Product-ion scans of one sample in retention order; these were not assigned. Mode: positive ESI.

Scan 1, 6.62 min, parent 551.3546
m/z            интенсивность
=============================
142.062        4
153.099        4
155.087        5
177.059        5
184.109        5
187.140        5
215.070        4
288.157        4
325.132        4
475.217        4
480.302        4
491.262        5
536.271        4
551.353        100

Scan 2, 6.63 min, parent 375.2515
m/z            интенсивность
=============================
105.037        11
111.038        7
149.064        9
152.121        6
171.078        9
171.119        5
175.996        7
183.101        8
196.098        9
250.033        10
315.230        6
331.214        11
356.076        5
375.249        100

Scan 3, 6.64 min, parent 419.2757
m/z            интенсивность
=============================
146.072        9
152.032        5
155.070        7
173.096        5
217.117        5
217.173        5
293.140        13
313.207        4
319.202        4
339.158        7
358.216        5
401.035        7
416.221        7
419.270        100

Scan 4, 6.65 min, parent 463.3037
m/z            интенсивность
=============================
112.122        9
143.069        6
183.105        6
187.092        6
218.081        5
230.135        7
301.143        6
337.165        9
339.290        5
393.187        11
393.208        9
394.212        7
415.172        5
463.303        100

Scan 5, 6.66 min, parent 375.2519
m/z            интенсивность
=============================
105.037        22
135.085        19
136.933        15
141.057        15
149.058        16
170.088        24
194.866        13
219.135        7
233.194        10
263.137        14
271.171        17
313.204        10
373.155        19
375.255        100

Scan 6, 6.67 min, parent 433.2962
m/z            интенсивность
=============================
95.084         9
109.064        7
109.102        7
131.083        8
141.067        9
173.135        100
174.116        9
184.112        8
186.138        14
193.058        8
276.223        8
303.271        11
333.191        7
337.272        8

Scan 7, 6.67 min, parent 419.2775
m/z            интенсивность
=============================
143.071        14
168.864        11
174.899        12
176.065        9
189.161        11
213.057        11
231.165        16
241.191        29
289.156        10
295.204        12
315.190        10
323.192        11
393.191        21
419.277        100

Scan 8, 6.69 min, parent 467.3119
m/z            интенсивность
=============================
179.082        100
211.955        68
213.106        57
214.114        50
227.126        64
234.080        73
270.928        58
326.143        54
350.801        50
361.693        48
407.207        60
431.233        77
464.305        97
465.338        50

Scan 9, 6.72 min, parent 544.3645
m/z            интенсивность
=============================
123.116        20
143.083        20
147.122        25
149.131        33
157.104        25
161.100        20
173.099        66
175.116        100
187.117        19
191.110        27
195.117        22
211.156        20
253.191        19
377.316        20

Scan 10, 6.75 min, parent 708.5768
m/z            интенсивность
=============================
174.134        16
217.131        48
236.145        15
236.169        21
286.824        15
308.230        21
415.186        17
447.357        18
470.347        15
474.381        31
475.365        20
608.827        15
684.886        18
708.586        100

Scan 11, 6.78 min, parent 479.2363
m/z            интенсивность
=============================
123.116        18
135.053        13
139.079        17
141.015        23
227.054        15
233.156        13
263.126        100
264.133        22
310.129        46
327.046        15
385.234        22
432.227        22
449.294        13
463.040        16

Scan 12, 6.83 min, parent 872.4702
m/z            интенсивность
=============================
165.106        5
171.121        3
197.121        3
198.126        5
223.131        3
247.168        3
348.208        10
349.215        100
350.219        22
381.981        3
496.320        4
497.301        3
503.357        3
530.242        4

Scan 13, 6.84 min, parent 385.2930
m/z            интенсивность
=============================
166.077        7
199.146        7
243.058        8
256.118        7
261.067        12
279.097        8
314.219        7
324.323        14
351.124        9
365.250        7
367.184        7
369.127        78
370.149        9
385.293        100

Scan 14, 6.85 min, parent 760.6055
m/z            интенсивность
=============================
124.999        5
184.074        37
237.163        6
379.093        4
480.366        12
498.326        8
498.378        45
498.420        8
499.373        9
500.384        6
575.495        8
623.040        5
758.568        8
760.608        100

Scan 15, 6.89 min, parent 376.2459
m/z            интенсивность
=============================
136.115        18
137.099        11
143.003        10
143.088        15
148.088        14
155.109        17
164.110        20
204.093        10
207.094        10
264.121        51
316.224        30
321.128        11
338.278        12
376.247        100

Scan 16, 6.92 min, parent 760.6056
m/z            интенсивность
=============================
184.074        84
185.077        7
236.145        11
480.369        10
481.366        7
498.381        64
499.381        26
575.493        7
576.501        9
589.542        5
671.517        14
672.513        9
758.595        11
760.606        100

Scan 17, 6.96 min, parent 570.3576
m/z            интенсивность
=============================
222.131        87
223.132        13
224.142        6
262.160        3
280.174        100
281.176        26
282.189        4
424.267        5
442.278        8
494.309        6
512.322        41
513.317        9
554.334        7
555.335        4

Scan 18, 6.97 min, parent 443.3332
m/z            интенсивность
=============================
128.070        10
227.076        13
230.122        17
230.288        5
233.077        7
268.145        8
297.149        11
300.296        7
342.202        7
382.991        6
441.187        6
441.216        6
443.330        100

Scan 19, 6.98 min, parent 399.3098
m/z            интенсивность
=============================
113.973        6
115.957        8
116.973        5
133.067        6
133.973        8
151.979        6
195.048        4
228.916        4
247.055        12
251.837        6
263.109        7
308.972        6
340.191        8
399.312        100

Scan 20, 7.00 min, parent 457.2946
m/z            интенсивность
=============================
135.082        12
172.953        11
173.133        10
190.120        11
197.143        10
208.037        10
209.156        8
224.129        11
226.147        9
251.108        10
374.210        9
416.249        9
433.133        9
457.292        100

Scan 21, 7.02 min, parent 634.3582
m/z            интенсивность
=============================
115.066        15
184.075        16
202.161        18
214.158        31
233.153        22
243.134        13
260.165        13
359.107        14
405.176        14
515.325        12
566.356        13
574.317        30
575.347        15
634.353        100

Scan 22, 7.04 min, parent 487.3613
m/z            интенсивность
=============================
127.078        12
158.967        7
163.084        11
232.160        7
246.158        7
261.100        7
290.176        9
299.190        6
326.142        6
350.070        8
390.170        6
469.996        7
484.250        6
487.361        100

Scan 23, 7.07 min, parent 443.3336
m/z            интенсивность
=============================
97.110         12
126.973        12
128.060        7
171.086        10
243.200        7
305.224        12
339.218        9
343.204        10
355.213        7
359.191        13
368.796        7
385.150        8
401.233        14
443.333        100

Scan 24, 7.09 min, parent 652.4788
m/z            интенсивность
=============================
236.151        32
259.167        10
273.036        11
301.105        9
372.229        10
390.254        100
391.254        12
393.287        9
480.363        29
491.319        10
498.380        14
499.389        15
531.019        10
652.478        70

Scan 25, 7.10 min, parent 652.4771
m/z            интенсивность
=============================
116.071        15
144.109        14
236.151        48
259.165        8
290.935        8
292.057        8
305.152        7
372.236        17
380.220        8
390.249        27
391.251        13
480.389        9
498.387        8
652.477        100

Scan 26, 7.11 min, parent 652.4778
m/z            интенсивность
=============================
189.128        9
236.156        33
251.114        9
285.180        23
287.214        14
303.179        13
304.198        9
337.227        11
372.241        19
390.247        60
390.295        14
498.381        48
499.393        16
652.478        100

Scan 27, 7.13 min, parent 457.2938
m/z            интенсивность
=============================
133.102        5
176.122        5
195.071        5
202.982        5
231.065        7
236.178        5
255.113        7
271.897        5
311.194        5
332.201        6
344.246        5
350.111        7
379.991        5
457.293        100

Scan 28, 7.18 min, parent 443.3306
m/z            интенсивность
=============================
109.078        16
111.118        15
125.003        12
135.118        14
145.097        9
193.197        16
205.148        10
232.153        10
236.121        13
247.097        21
296.182        9
314.220        9
440.179        10
443.334        100

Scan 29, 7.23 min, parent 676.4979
m/z            интенсивность
=============================
110.105        12
173.134        11
236.148        20
260.073        12
388.223        21
456.366        13
474.372        43
475.397        11
528.386        11
575.497        13
642.493        100
643.501        24
644.493        10
674.272        14

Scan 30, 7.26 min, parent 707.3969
m/z            интенсивность
=============================
107.085        7
111.043        5
159.058        5
184.073        8
239.231        4
327.675        4
474.379        11
475.379        4
547.484        4
599.508        8
669.060        4
676.241        4
705.445        4
707.396        100

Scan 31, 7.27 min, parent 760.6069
m/z            интенсивность
=============================
184.075        65
185.084        3
236.151        18
237.156        5
480.374        14
498.380        69
499.387        25
500.399        3
575.500        9
576.506        4
671.524        13
672.523        4
758.595        4
760.611        100

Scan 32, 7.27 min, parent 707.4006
m/z            интенсивность
=============================
102.057        3
115.087        4
115.099        4
187.094        3
236.084        4
244.872        4
470.352        4
474.379        12
480.381        3
498.390        5
563.501        4
622.124        4
665.150        4
707.392        100

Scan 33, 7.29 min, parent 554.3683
m/z            интенсивность
=============================
105.058        6
114.060        7
146.112        8
153.099        9
290.931        6
311.019        7
340.290        6
341.326        8
389.253        16
497.283        17
498.272        6
504.439        7
551.855        6
554.375        100

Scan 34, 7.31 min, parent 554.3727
m/z            интенсивность
=============================
123.116        8
173.111        7
340.327        11
371.231        6
394.334        5
409.330        5
416.329        5
440.236        5
496.303        5
497.296        15
498.285        8
505.332        7
512.302        4
554.376        100

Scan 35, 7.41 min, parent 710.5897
m/z            интенсивность
=============================
144.107        20
160.087        20
162.114        22
174.877        19
184.071        30
236.147        36
454.353        30
470.375        20
472.367        27
474.374        100
475.399        30
707.383        25
708.577        35
710.590        96

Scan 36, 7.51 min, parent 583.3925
m/z            интенсивность
=============================
117.082        3
139.113        3
173.083        3
181.096        3
275.119        4
288.067        3
304.155        4
371.234        3
389.260        6
447.283        5
476.071        4
504.321        3
558.015        8
583.388        100

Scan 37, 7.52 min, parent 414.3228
m/z            интенсивность
=============================
97.064         18
102.059        39
154.048        14
162.084        23
172.060        100
183.131        17
184.051        14
190.071        25
215.186        16
253.193        15
284.185        15
339.813        13
393.322        13
414.327        44

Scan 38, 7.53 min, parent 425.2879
m/z            интенсивность
=============================
107.079        3
119.086        3
130.063        10
139.046        3
148.085        4
149.049        4
173.142        5
228.173        4
253.165        3
272.178        3
355.301        3
368.243        3
380.203        3
425.284        100

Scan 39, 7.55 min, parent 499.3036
m/z            интенсивность
=============================
105.036        10
139.063        7
165.087        19
181.124        30
182.127        9
191.186        8
219.217        11
236.130        33
281.099        10
325.245        9
442.846        7
497.194        7
497.307        10
499.306        100

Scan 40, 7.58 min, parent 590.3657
m/z            интенсивность
=============================
138.071        21
161.101        20
191.150        14
234.153        21
262.148        13
280.110        13
280.150        40
285.202        12
311.260        12
383.326        15
478.247        18
530.353        52
531.347        15
590.364        100

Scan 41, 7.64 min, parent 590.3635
m/z            интенсивность
=============================
163.153        20
189.111        22
243.121        17
244.089        18
262.124        17
280.154        29
287.150        18
300.163        17
369.256        21
377.322        18
528.331        21
530.346        37
588.362        24
590.370        100

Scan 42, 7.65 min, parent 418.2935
m/z            интенсивность
=============================
126.079        4
154.874        6
155.117        8
184.076        5
234.085        8
306.170        15
307.172        10
334.139        6
347.173        4
357.253        8
404.182        5
418.295        100

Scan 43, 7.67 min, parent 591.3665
m/z            интенсивность
=============================
133.077        23
174.134        16
216.145        49
217.118        16
234.150        26
235.158        21
262.141        34
280.153        32
300.153        25
418.233        30
470.326        24
530.338        80
531.352        16
591.366        100

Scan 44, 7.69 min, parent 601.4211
m/z            интенсивность
=============================
117.087        57
175.133        100
255.167        49
331.205        55
361.206        37
389.244        45
407.214        51
447.293        100
491.280        45
503.315        37
506.330        41
546.351        36
563.364        62
599.506        38

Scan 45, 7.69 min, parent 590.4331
m/z            интенсивность
=============================
108.084        44
117.092        95
157.122        65
175.023        41
175.136        40
257.108        43
262.142        100
280.148        52
307.194        38
470.336        46
530.348        87
532.359        52
587.428        42
588.449        56

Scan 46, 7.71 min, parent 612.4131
m/z            интенсивность
=============================
117.091        3
173.150        4
235.174        3
255.161        5
263.157        3
330.230        4
354.240        4
453.350        5
455.279        4
471.007        4
488.328        4
610.392        7
610.458        3
612.412        100

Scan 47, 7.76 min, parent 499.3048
m/z            интенсивность
=============================
163.108        7
168.104        5
175.148        5
185.079        6
188.110        7
218.135        6
250.164        5
335.200        5
340.247        6
372.796        5
407.329        6
442.812        5
444.480        8
499.302        100

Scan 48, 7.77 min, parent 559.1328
m/z            интенсивность
=============================
167.108        12
183.106        16
191.074        12
225.046        12
226.126        12
301.070        20
302.051        12
341.048        15
357.070        17
416.332        11
448.231        13
499.279        11
542.488        12
559.135        100

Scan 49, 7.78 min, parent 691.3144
m/z            интенсивность
=============================
130.069        12
180.099        12
260.129        9
283.286        11
477.246        11
522.331        10
549.493        20
551.491        16
552.503        10
554.329        9
629.414        14
673.520        9
689.431        14
691.318        100

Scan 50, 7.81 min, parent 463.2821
m/z            интенсивность
=============================
186.977        4
193.143        4
230.150        4
251.179        4
308.137        4
337.172        4
355.226        65
356.211        6
356.233        8
374.241        4
385.807        4
391.300        4
461.324        9
463.281        100

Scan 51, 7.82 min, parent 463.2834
m/z            интенсивность
=============================
155.086        9
195.143        9
225.040        17
263.156        10
355.220        46
356.240        12
391.247        4
446.325        5
461.257        6
461.332        17
463.278        100

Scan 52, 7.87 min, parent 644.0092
m/z            интенсивность
=============================
144.102        7
162.997        8
245.198        9
273.153        7
495.364        9
518.280        9
545.476        7
557.601        8
563.544        8
594.295        8
641.428        100
641.939        95
642.354        9
642.448        36

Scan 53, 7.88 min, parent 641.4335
m/z            интенсивность
=============================
117.089        4
157.103        5
175.131        4
233.174        6
268.062        4
339.147        5
389.261        5
403.265        3
404.243        4
407.315        4
447.299        3
475.845        3
486.326        4
641.433        100

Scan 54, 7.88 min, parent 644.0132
m/z            интенсивность
=============================
146.098        5
153.138        6
301.249        5
325.030        5
339.140        5
379.226        5
393.335        5
407.115        5
467.857        5
476.254        5
641.441        100
641.535        6
641.933        70
642.439        38

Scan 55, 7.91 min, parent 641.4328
m/z            интенсивность
=============================
131.089        5
137.011        4
157.104        4
175.130        5
176.064        4
275.137        3
310.307        4
316.156        3
331.201        3
332.293        11
335.164        4
429.277        3
585.359        4
641.437        100

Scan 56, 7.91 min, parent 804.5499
m/z            интенсивность
=============================
120.977        14
146.983        100
184.072        41
290.142        15
295.122        15
599.486        21
600.509        25
621.484        61
622.477        60
623.502        17
718.452        15
745.471        46
746.477        29
804.544        63

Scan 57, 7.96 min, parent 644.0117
m/z            интенсивность
=============================
109.103        11
169.008        13
216.147        9
218.098        10
219.067        11
227.127        10
419.328        13
533.325        10
550.395        11
557.050        12
641.432        100
641.934        77
642.448        22
644.007        10

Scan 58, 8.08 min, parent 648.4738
m/z            интенсивность
=============================
166.129        31
175.143        40
233.174        37
278.176        26
280.227        28
291.214        23
425.308        29
477.280        23
495.256        21
568.420        100
590.408        28
645.440        23
646.373        25
646.435        60

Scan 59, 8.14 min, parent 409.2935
m/z            интенсивность
=============================
163.152        29
171.119        22
173.096        21
185.045        50
195.116        29
199.147        33
229.157        21
249.155        30
269.190        26
283.227        22
297.167        100
305.244        22
393.311        26
409.291        94

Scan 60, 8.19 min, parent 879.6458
m/z            интенсивность
=============================
162.078        7
239.242        10
284.000        8
286.996        8
305.986        13
451.317        100
452.323        51
453.332        17
469.317        10
502.351        7
577.516        17
817.759        13
877.529        8
877.759        10

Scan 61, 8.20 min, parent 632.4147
m/z            интенсивность
=============================
167.079        10
211.098        29
262.144        16
266.142        15
267.138        11
290.135        11
293.174        32
294.173        10
308.142        11
520.291        20
570.380        10
572.404        30
630.389        11
632.415        100

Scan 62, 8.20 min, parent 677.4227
m/z            интенсивность
=============================
202.097        8
247.131        9
265.149        16
346.159        8
445.255        21
445.295        8
505.283        17
537.482        12
557.379        10
577.520        9
617.407        22
618.399        18
674.465        8
677.422        100

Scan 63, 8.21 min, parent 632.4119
m/z            интенсивность
=============================
169.050        11
211.094        11
212.101        10
216.133        8
244.134        14
262.147        12
290.134        11
293.170        18
308.148        10
460.269        11
520.287        12
572.396        23
573.386        8
632.410        100

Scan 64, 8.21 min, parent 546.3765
m/z            интенсивность
=============================
99.047         12
185.070        9
197.078        8
260.214        8
266.145        8
283.156        7
332.189        7
334.169        8
434.250        35
435.258        13
543.449        12
544.362        28
544.428        20
546.374        100

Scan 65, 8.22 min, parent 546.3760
m/z            интенсивность
=============================
165.028        5
165.090        5
167.067        7
183.067        36
265.069        8
314.174        7
377.208        6
432.242        8
434.241        14
435.257        6
490.316        7
543.416        9
544.354        5
546.377        100

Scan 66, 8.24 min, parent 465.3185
m/z            интенсивность
=============================
125.059        8
141.053        17
186.134        14
190.004        12
197.098        12
208.026        11
353.192        35
371.791        18
376.172        9
405.303        15
413.843        11
449.227        8
463.295        20
465.320        100

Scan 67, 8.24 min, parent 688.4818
m/z            интенсивность
=============================
116.080        17
117.091        26
175.131        31
215.139        15
227.130        18
313.203        18
389.249        19
447.279        26
505.337        32
549.490        100
550.485        21
563.381        16
621.437        23
679.464        17

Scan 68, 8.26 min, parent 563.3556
m/z            интенсивность
=============================
107.080        10
129.068        12
169.088        19
197.080        32
198.083        10
309.192        12
313.196        11
391.211        21
392.212        11
503.334        17
504.352        10
505.327        18
561.361        11
563.357        100

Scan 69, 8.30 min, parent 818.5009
m/z            интенсивность
=============================
184.073        8
286.180        16
332.180        21
333.189        9
348.298        9
392.207        30
393.199        13
533.427        8
575.492        13
647.358        11
757.498        11
758.467        11
759.490        9
818.498        100

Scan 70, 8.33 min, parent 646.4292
m/z            интенсивность
=============================
205.092        15
219.126        10
223.097        10
234.149        31
262.146        16
265.115        9
280.154        22
360.134        9
534.297        12
535.303        11
586.409        36
587.399        10
644.432        9
646.433        100

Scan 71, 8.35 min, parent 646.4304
m/z            интенсивность
=============================
216.139        25
223.105        30
260.131        24
280.161        23
282.137        28
300.124        26
403.254        26
472.263        39
474.282        23
534.307        39
586.410        42
587.391        32
644.412        57
646.428        100

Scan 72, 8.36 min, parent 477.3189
m/z            интенсивность
=============================
154.061        26
191.123        22
195.997        23
227.189        31
253.074        83
264.248        44
287.230        41
334.997        28
347.277        26
365.196        100
366.201        45
374.128        30
450.334        25
468.779        23

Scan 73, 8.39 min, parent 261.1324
m/z            интенсивность
=============================
147.057        11
173.073        13
174.863        14
179.086        15
185.104        17
203.094        8
261.131        100

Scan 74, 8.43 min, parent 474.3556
m/z            интенсивность
=============================
141.109        3
170.101        2
171.063        2
232.929        3
247.219        2
250.101        4
362.234        30
363.244        4
380.427        2
435.288        4
440.324        2
454.448        2
472.349        3
474.356        100

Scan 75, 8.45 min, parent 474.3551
m/z            интенсивность
=============================
136.064        2
137.039        2
155.070        2
167.034        3
171.015        4
197.086        3
232.098        2
293.280        3
362.232        28
363.241        8
414.273        3
417.208        3
471.383        3
474.356        100

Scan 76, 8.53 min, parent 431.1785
m/z            интенсивность
=============================
149.132        1
152.975        1
159.118        2
217.003        1
229.000        3
306.144        1
311.297        1
401.131        1
414.741        1
415.159        3
416.149        4
429.241        1
429.327        1
431.178        100

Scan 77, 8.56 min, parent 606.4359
m/z            интенсивность
=============================
149.100        20
190.127        20
217.123        65
235.134        93
258.148        70
276.161        90
277.162        19
322.165        93
336.179        100
337.188        25
364.176        32
382.186        20
434.288        82
606.435        85

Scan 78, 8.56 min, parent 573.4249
m/z            интенсивность
=============================
120.063        15
177.062        11
177.092        41
179.145        18
193.124        37
242.079        15
247.104        24
248.086        14
359.233        18
405.987        12
427.307        20
461.300        29
521.257        13
573.421        100

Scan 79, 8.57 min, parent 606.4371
m/z            интенсивность
=============================
189.126        13
190.121        11
217.124        36
235.133        29
258.150        64
276.160        100
277.164        10
322.164        52
336.182        40
337.183        13
434.289        47
435.293        16
448.300        16
606.439        45

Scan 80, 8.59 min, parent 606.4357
m/z            интенсивность
=============================
189.128        11
202.128        10
217.126        26
235.131        31
258.147        43
276.157        100
294.171        11
322.162        62
336.177        43
364.169        13
434.286        37
435.286        15
494.309        17
606.432        30

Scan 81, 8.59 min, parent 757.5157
m/z            интенсивность
=============================
184.075        76
185.079        5
263.239        5
337.276        5
350.273        7
496.363        7
498.377        15
499.391        7
573.480        5
575.505        100
576.497        23
671.523        14
684.548        5
757.516        39

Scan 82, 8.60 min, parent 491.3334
m/z            интенсивность
=============================
169.116        8
171.152        9
181.125        10
186.106        15
189.033        9
229.049        10
250.082        8
265.062        28
377.186        8
379.212        30
452.498        11
488.325        10
489.360        9
491.334        100

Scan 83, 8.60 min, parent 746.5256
m/z            интенсивность
=============================
184.077        38
233.178        31
331.209        15
429.282        16
447.299        24
505.336        23
575.496        13
576.497        12
601.528        26
602.523        59
603.528        100
604.541        30
605.534        12
737.505        14

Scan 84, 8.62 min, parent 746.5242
m/z            интенсивность
=============================
157.105        25
184.078        25
389.253        40
393.170        19
447.300        43
505.330        20
564.386        17
575.509        20
601.512        34
602.518        41
603.533        100
604.552        23
685.479        25
743.516        22

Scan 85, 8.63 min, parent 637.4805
m/z            интенсивность
=============================
177.000        25
223.145        89
224.125        28
251.135        67
252.147        22
269.150        53
308.154        25
353.206        52
381.274        100
382.273        30
423.285        88
466.337        31
553.418        22
577.452        81

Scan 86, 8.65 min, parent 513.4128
m/z            интенсивность
=============================
95.088         5
109.084        6
145.067        7
237.112        4
245.231        3
251.018        3
301.807        4
336.225        3
336.267        4
349.179        3
382.303        5
387.239        4
417.102        3
513.409        100

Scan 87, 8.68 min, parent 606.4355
m/z            интенсивность
=============================
189.128        7
199.113        6
217.126        11
258.152        10
276.158        26
277.161        10
304.157        15
322.165        100
323.170        22
416.285        7
434.287        23
435.298        7
546.413        12
606.437        20

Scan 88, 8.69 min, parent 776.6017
m/z            интенсивность
=============================
184.075        100
185.076        4
236.148        22
481.380        4
496.363        29
497.369        9
498.380        29
499.391        10
758.586        81
759.589        47
760.583        8
760.620        7
774.501        6
774.626        10

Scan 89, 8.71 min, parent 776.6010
m/z            интенсивность
=============================
184.074        83
236.154        5
334.168        6
496.363        18
497.368        8
498.379        22
499.387        6
504.333        5
714.492        6
758.593        100
759.600        51
760.585        13
774.512        29
774.626        7

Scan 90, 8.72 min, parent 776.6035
m/z            интенсивность
=============================
175.137        9
184.074        76
236.150        9
334.164        17
496.367        28
497.367        10
498.383        22
499.381        12
714.500        11
758.590        100
759.592        35
760.607        19
774.512        47
774.627        10

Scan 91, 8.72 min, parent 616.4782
m/z            интенсивность
=============================
115.079        95
151.040        58
153.116        61
213.075        100
223.058        57
267.159        50
297.195        63
409.255        55
461.234        48
497.398        60
511.298        52
540.010        59
540.037        71
598.472        47

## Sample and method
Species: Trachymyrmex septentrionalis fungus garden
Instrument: maXis
Preparation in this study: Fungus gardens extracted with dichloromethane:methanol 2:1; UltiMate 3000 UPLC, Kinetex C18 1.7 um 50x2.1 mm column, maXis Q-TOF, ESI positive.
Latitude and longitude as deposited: 34.68 N, 78.60 W
Material: fungus garden
Extract: dichloromethane-methanol 2:1
Method: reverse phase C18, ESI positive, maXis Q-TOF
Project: IIN - Fungus-growing T. septentrionalis Gardens Extracts LC-MS/MS
